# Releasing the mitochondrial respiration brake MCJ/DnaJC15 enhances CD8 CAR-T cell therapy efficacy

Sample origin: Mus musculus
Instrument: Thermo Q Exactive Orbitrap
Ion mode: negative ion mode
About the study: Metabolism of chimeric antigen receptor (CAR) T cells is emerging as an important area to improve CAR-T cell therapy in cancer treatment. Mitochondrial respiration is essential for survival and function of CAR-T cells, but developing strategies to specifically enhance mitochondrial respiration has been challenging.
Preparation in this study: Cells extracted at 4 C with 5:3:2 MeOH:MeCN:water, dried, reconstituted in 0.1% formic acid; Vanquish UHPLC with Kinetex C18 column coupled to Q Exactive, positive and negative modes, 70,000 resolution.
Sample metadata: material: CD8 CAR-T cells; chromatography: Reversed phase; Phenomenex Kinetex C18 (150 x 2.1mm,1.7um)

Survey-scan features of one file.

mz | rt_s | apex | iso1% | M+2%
395.239 | 166 | 5.8e4 | - | -
597.368 | 166 | 4.9e4 | - | -
298.247 | 166 | 4.8e4 | - | -
701.594 | 166 | 3.7e5 | 54 | 18
792.745 | 166 | 1.3e5 | 54 | -
215.051 | 166 | 7.1e4 | - | -
501.434 | 166 | 6.3e4 | - | -
137.036 | 166 | 6.2e4 | - | -
760.512 | 166 | 6.2e4 | - | -
214.859 | 166 | 6.0e4 | - | -
124.052 | 166 | 4.9e4 | - | -
285.160 | 166 | 4.9e4 | - | -
367.161 | 166 | 4.9e4 | - | -
78.919 | 167 | 4.3e5 | - | -
375.308 | 167 | 1.2e5 | - | -
199.090 | 167 | 6.3e4 | - | -
615.566 | 167 | 4.9e4 | - | -
212.999 | 167 | 7.5e4 | - | -
164.035 | 167 | 5.2e4 | - | -
474.310 | 167 | 9.9e4 | - | -
75.009 | 167 | 8.5e4 | - | -
273.098 | 167 | 7.2e4 | - | -
675.521 | 167 | 7.1e4 | - | -
229.145 | 167 | 5.8e4 | - | -
433.336 | 167 | 5.0e4 | - | -
390.295 | 167 | 6.5e4 | - | -
421.227 | 167 | 5.6e4 | - | -
95.976 | 167 | 5.5e4 | - | -
329.249 | 168 | 1.2e5 | - | -
142.020 | 168 | 5.8e4 | - | -
215.033 | 168 | 5.7e4 | - | -
159.103 | 168 | 5.5e4 | - | -
80.975 | 168 | 8.7e4 | - | -
213.077 | 168 | 5.1e4 | - | -
219.087 | 168 | 6.6e4 | - | -
203.056 | 168 | 6.2e4 | - | -
369.268 | 168 | 1.0e5 | - | -
442.266 | 168 | 4.9e4 | - | -
180.034 | 169 | 2.7e5 | - | -
365.249 | 169 | 1.2e5 | - | -
